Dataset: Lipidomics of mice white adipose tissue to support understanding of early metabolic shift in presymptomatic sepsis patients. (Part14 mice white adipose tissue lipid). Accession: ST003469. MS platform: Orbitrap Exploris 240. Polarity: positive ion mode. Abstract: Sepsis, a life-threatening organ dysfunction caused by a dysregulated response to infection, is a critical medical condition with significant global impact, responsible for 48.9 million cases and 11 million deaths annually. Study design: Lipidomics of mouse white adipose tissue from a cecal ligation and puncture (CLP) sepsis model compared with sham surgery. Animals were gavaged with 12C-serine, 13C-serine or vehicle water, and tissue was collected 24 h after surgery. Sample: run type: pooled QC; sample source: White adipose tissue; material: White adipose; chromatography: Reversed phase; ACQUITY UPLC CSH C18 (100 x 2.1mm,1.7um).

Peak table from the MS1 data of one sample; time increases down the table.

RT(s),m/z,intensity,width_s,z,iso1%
632,745.557,2.9e6,12,1,42
632,748.586,1.3e6,8,-,-
632,723.532,4.0e6,7,-,-
632,701.410,1.9e6,9,-,-
632,1024.216,1.6e6,12,-,-
633,764.574,5.4e6,9,1,67
633,750.558,3.1e6,11,1,57
633,706.496,1.1e6,6,-,-
634,1398.990,1.8e6,5,-,-
634,1400.998,1.5e6,5,-,-
634,850.251,2.0e6,62,-,-
634,794.569,1.7e6,11,1,55
634,982.313,8.2e5,7,-,-
634,760.237,6.4e5,4,-,-
635,685.436,3.0e6,8,-,-
635,724.534,1.1e6,5,-,-
635,702.414,8.9e5,3,-,-
635,722.528,5.8e6,8,-,-
635,709.515,5.5e6,8,1,23
635,554.176,8.0e5,4,1,45
636,1103.266,1.5e6,10,-,-
636,818.280,1.2e6,25,-,-
637,796.622,1.6e6,11,-,-
637,820.279,8.4e5,15,-,-
638,788.607,8.7e5,20,-,-
639,949.199,9.5e5,9,-,-
639,595.513,5.8e5,16,-,-
640,1015.262,1.9e6,8,-,-
640,777.233,9.3e5,20,-,-
641,1041.307,2.4e6,10,-,-
641,1042.296,2.1e6,10,1,73
641,951.200,1.0e6,11,1,53
641,540.535,1.8e6,10,1,38
641,594.509,1.5e6,18,-,-
641,950.201,8.4e5,10,-,-
641,1007.166,5.8e5,8,-,-
642,1012.261,3.5e6,8,1,82
642,599.465,9.6e5,8,1,52
642,819.280,8.7e5,21,-,-
642,1016.260,8.1e5,9,1,66
